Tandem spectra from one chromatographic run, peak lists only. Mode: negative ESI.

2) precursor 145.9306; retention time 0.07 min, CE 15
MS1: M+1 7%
mz  Rel. Int.
144.8901  10000

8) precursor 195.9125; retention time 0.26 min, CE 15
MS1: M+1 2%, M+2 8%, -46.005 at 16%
mz  Rel. Int.
155.1096  4575
130.9088  10000

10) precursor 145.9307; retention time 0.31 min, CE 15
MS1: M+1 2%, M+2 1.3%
mz  Rel. Int.
145.8907  10000

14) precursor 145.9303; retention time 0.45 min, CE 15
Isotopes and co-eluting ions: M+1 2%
mz  Rel. Int.
105.8899  10000

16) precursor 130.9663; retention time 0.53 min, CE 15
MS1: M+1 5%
mz  Rel. Int.
113.7971  10000

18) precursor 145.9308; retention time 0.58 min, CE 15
mz  Rel. Int.
143.8885  7788
85.5865  10000
53.1608  7725

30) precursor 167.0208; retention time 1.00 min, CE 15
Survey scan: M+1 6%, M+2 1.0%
mz  Rel. Int.
167.0195  10000
124.0150  5308
109.0222  3828
81.0092  1852

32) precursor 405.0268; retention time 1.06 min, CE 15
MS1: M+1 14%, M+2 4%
mz  Rel. Int.
196.9953  341
192.0246  359
191.0191  5732
173.0070  917
146.8385  428
129.0194  769
112.0115  626
111.0084  10000
96.9603  638
87.0084  748
85.0322  461

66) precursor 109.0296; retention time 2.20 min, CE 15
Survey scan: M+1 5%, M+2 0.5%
mz  Rel. Int.
109.0296  10000
96.9619  1868

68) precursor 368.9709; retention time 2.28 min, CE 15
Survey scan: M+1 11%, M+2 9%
mz  Rel. Int.
193.0507  341
174.9871  530
173.9938  875
172.9916  10000
134.0368  380
93.0347  2803

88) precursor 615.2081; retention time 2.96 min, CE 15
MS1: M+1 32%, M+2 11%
mz  Rel. Int.
377.0917  312
377.0811  946
188.0100  416
187.0067  10000
107.0506  898

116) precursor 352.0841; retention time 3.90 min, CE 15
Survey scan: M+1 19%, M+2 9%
mz  Rel. Int.
352.0812  1354
287.8418  1062
273.1320  1405
258.0133  1155
247.0249  1936
242.0583  1187
229.0305  1968
228.0815  1000
225.0893  1249
215.1037  1469
207.0508  1812
198.0642  2625
197.0604  10000
184.0367  1093
179.0505  1637
171.1026  1124
169.0651  8154
152.0654  1874
149.9053  1218
141.0726  1936
134.0636  1653
113.0598  1187

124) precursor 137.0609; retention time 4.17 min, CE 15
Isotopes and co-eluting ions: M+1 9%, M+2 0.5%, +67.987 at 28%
mz  Rel. Int.
137.0639  6665
126.2686  6665
80.8583  10000

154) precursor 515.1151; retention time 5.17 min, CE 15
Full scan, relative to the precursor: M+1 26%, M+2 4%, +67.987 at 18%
mz  Rel. Int.
515.1150  7070
437.3061  538
427.0948  717
426.0938  2001
419.1014  690
393.8079  773
346.9138  621
342.1236  566
340.0840  818
339.0857  10000
338.2018  648
337.2047  980
336.1910  1049
324.0673  779
324.0591  1735
324.0513  614
310.1034  773
270.1096  690
229.0856  552
228.0736  593
227.0694  2188
212.0764  704

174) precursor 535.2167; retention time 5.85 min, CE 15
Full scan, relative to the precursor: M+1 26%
mz  Rel. Int.
535.2151  10000
517.3044  2440
492.2268  2352
468.1893  3398
467.1725  2266
455.1588  3660
447.0195  3049
362.1636  2440
361.8250  3049
361.1660  4619
360.1802  3486
329.1712  3137
323.1557  3572
312.1666  3486
311.1631  2788
309.8340  2876
291.1960  2440
241.1143  2266
199.1039  3225
117.0198  3225
111.0831  2266
72.9953  2700

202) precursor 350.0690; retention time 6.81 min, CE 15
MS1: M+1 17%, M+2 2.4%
mz  Rel. Int.
335.1246  354
333.2081  456
320.1921  719
320.1248  334
319.1875  901
309.2068  496
305.9324  364
274.1412  453
272.1278  10000
271.1150  385
270.1129  5327
267.1697  587
251.1438  709
230.1244  521
203.0849  385
170.0376  456
161.0583  536
159.0455  2349
146.0372  1274
139.0443  496
135.0443  597
80.9670  476

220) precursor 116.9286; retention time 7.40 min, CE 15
mz  Rel. Int.
116.9278  10000
100.9281  3530
99.9268  6147
99.9230  9004
91.1077  2825
86.9665  6470
82.1136  1765

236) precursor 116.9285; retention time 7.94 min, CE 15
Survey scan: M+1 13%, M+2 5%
mz  Rel. Int.
116.9284  1613
101.3757  922
99.9258  10000
64.0115  1152

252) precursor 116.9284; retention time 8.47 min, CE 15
mz  Rel. Int.
116.9308  7646
102.0238  673
100.9256  2019
99.9258  10000

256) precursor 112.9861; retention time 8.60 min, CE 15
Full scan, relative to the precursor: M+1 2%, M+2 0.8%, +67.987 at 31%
mz  Rel. Int.
99.9270  10000

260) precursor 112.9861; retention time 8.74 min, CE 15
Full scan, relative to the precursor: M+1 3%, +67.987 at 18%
mz  Rel. Int.
99.9259  10000
81.6692  1459
63.0937  3438

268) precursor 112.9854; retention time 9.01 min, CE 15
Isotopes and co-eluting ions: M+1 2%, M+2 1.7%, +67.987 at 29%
mz  Rel. Int.
99.9250  10000
97.9333  1250
60.5580  1750

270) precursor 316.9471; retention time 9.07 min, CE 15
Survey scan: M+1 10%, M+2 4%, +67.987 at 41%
mz  Rel. Int.
229.0852  4211
199.8515  10000
180.9123  3684
173.1452  5000
140.9539  4211
138.8934  5791
112.9867  4211
100.9325  8652
96.1315  4211

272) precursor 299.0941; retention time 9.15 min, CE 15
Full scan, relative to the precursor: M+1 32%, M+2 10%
mz  Rel. Int.
284.0911  6755
271.8874  6217
271.7671  4593
270.0051  5134
268.0100  5676
256.9138  4593
226.2248  10000
199.0228  4324
188.9414  5945
185.0196  4593
152.0115  3785
151.1153  3785
116.9286  5676
99.9270  5134
93.0733  4055

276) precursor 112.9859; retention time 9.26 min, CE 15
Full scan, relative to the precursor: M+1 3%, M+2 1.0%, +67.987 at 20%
mz  Rel. Int.
99.9249  10000
78.2122  2793

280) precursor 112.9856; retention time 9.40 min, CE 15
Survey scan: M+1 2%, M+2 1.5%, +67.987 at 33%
mz  Rel. Int.
99.9260  10000

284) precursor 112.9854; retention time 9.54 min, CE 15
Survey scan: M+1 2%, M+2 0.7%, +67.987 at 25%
mz  Rel. Int.
99.9249  10000
92.0511  1930
57.8056  1533

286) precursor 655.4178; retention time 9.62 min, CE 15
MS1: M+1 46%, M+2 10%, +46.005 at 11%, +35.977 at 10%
mz  Rel. Int.
655.4236  10000
629.5955  3982
603.5662  4629
544.8037  2778
520.2267  3796
433.8077  5000
425.7485  2407
398.3408  4814
385.4184  2314
370.9590  2222
300.9933  2407
294.8615  2407
279.3165  5557
279.1852  2130
249.9645  2500
234.9251  2222
206.8943  3611
176.9602  3982
164.9873  2407
124.8521  2218
113.9894  3057
112.9876  2717

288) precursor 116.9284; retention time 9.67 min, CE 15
mz  Rel. Int.
116.9281  3350
107.9152  1472
99.9260  10000
89.6523  1472

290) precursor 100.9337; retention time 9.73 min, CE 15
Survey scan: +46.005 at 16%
mz  Rel. Int.
100.9349  1382
100.9307  1388
99.9260  10000

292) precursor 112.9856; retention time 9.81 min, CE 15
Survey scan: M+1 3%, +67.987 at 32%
mz  Rel. Int.
99.9265  10000
97.9987  746
96.9546  658
59.9006  1360

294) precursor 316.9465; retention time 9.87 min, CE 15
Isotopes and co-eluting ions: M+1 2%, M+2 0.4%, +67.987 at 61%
mz  Rel. Int.
284.0240  5088
274.7843  2456
273.3439  3157
272.8652  4561
226.8730  7017
215.9659  10000
204.9054  3684
199.8524  3860
169.0588  3157
155.0100  3157
146.9480  4385
138.9140  6230
138.9092  5938
112.9876  3354
112.9831  4446
101.0601  4561

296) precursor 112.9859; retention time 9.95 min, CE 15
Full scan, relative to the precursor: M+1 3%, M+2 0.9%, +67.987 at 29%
mz  Rel. Int.
99.9276  10000
99.9229  1783
97.9316  4099

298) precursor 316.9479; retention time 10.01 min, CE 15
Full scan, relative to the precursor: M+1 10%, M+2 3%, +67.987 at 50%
mz  Rel. Int.
275.9840  2996
271.2296  7500
236.8418  4167
207.8992  4834
199.8571  4333
199.8495  3667
197.0813  4666
165.0439  7002
136.8918  3833
117.1185  2500
116.9291  7334
112.9862  10000
100.9345  8999

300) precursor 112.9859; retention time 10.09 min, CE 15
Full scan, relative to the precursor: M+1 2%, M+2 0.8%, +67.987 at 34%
mz  Rel. Int.
99.9264  10000

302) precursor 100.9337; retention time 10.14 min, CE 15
mz  Rel. Int.
99.0352  10000

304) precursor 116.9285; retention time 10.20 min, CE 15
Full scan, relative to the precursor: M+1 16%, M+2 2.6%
mz  Rel. Int.
116.9287  4722
99.9254  10000
77.6621  1740
72.1096  931

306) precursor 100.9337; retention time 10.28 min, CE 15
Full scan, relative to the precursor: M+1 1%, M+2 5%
mz  Rel. Int.
84.9384  6152
64.2226  10000

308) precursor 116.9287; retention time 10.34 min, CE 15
mz  Rel. Int.
116.9298  10000
102.0506  2174
99.9265  8560

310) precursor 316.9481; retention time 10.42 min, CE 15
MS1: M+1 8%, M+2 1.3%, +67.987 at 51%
mz  Rel. Int.
302.8626  9268
169.0306  3901
146.0444  3901
116.9306  10000
114.9340  6587

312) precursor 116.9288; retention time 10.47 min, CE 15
mz  Rel. Int.
112.1420  7109
101.9279  5557
100.9261  4343
100.1238  7554
99.9271  10000

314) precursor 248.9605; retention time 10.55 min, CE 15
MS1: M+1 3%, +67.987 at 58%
mz  Rel. Int.
234.1178  5757
218.0802  5151
205.9406  8789
183.1069  4243
138.0644  10000

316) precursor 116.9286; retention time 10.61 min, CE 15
mz  Rel. Int.
99.9272  10000

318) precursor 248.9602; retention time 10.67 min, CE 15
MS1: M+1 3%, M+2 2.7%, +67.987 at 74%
mz  Rel. Int.
224.1360  10000

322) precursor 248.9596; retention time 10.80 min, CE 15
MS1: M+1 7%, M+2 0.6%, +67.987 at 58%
mz  Rel. Int.
95.8712  10000
81.9013  9365
59.5544  5352

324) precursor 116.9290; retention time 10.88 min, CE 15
mz  Rel. Int.
116.9272  10000
99.9242  8335

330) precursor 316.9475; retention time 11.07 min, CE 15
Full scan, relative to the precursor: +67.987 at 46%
mz  Rel. Int.
298.8303  2458
271.0732  3606
220.9429  3442
167.0325  5244
161.0980  3442
112.9869  10000
99.9257  2788

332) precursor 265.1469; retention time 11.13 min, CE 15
mz  Rel. Int.
265.1475  10000
239.0758  1569
224.0892  3530
212.0740  2255
164.0635  1372
159.9757  1765
115.9032  1569
112.9857  2634
106.9255  2451
100.9304  2646
99.9291  2905
99.9251  1064
96.9619  1765

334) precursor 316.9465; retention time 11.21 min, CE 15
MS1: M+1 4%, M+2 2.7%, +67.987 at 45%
mz  Rel. Int.
187.9563  10000
187.5548  9048
68.9954  8096

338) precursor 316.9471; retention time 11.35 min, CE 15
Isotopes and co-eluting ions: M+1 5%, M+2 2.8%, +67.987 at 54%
mz  Rel. Int.
287.3319  2925
184.0484  1415
116.9290  1415
114.9915  1415
112.9853  10000

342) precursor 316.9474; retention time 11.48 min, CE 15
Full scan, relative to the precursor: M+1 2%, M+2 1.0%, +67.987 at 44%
mz  Rel. Int.
287.0348  5654
259.1147  4131
258.0408  7173
233.0711  10000
221.9299  7393
219.9499  6958
172.9612  5000
112.9858  3479

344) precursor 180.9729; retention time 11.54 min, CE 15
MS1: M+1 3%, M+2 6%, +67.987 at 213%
mz  Rel. Int.
139.0752  2878
116.9315  10000
63.2400  4243

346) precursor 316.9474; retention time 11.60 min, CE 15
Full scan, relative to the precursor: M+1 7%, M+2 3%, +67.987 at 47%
mz  Rel. Int.
234.2257  3098
228.9848  2957
181.0510  4648
116.9282  2329
112.9853  10000

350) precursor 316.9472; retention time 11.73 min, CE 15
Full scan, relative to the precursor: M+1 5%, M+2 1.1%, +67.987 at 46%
mz  Rel. Int.
259.0065  2179
251.0707  3589
249.1438  4487
234.0929  2179
176.9318  3845
112.9864  10000
93.0215  3076

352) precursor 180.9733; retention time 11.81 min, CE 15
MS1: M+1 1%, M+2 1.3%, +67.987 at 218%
mz  Rel. Int.
155.0364  2500
130.7688  2834
110.3958  3987
110.0172  3999
89.0132  10000
66.4422  6665

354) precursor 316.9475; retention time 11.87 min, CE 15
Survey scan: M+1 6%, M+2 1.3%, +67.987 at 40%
mz  Rel. Int.
153.0201  10000
112.9882  5771
73.6434  5771

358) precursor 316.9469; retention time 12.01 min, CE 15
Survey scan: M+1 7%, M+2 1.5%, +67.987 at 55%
mz  Rel. Int.
235.0960  7827
188.0287  2754
186.0649  2754
149.0477  2029
142.0724  2319
142.0427  2174
112.9873  10000

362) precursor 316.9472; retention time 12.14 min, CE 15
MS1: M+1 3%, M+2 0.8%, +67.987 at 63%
mz  Rel. Int.
249.1493  6572
220.0526  6572
148.8647  5127
113.9865  5713
112.9837  10000
80.0849  5430

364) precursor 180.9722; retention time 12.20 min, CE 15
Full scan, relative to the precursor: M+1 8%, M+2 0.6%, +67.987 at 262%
mz  Rel. Int.
140.9396  10000
109.0171  7168

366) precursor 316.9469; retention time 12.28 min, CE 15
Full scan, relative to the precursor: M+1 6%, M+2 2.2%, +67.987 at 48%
mz  Rel. Int.
203.9395  2461
143.0127  3691
132.9980  2461
112.9859  10000

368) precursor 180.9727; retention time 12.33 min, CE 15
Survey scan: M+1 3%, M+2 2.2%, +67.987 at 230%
mz  Rel. Int.
125.9293  4165
73.1599  10000

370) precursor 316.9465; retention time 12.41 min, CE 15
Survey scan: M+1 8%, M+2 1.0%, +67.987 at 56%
mz  Rel. Int.
283.3036  2749
146.0226  7788
112.9854  10000
68.9971  4429

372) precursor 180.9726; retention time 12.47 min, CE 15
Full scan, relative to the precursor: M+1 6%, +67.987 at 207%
mz  Rel. Int.
99.9261  8076
83.0230  10000

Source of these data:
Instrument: Waters SYNAPT G2-S
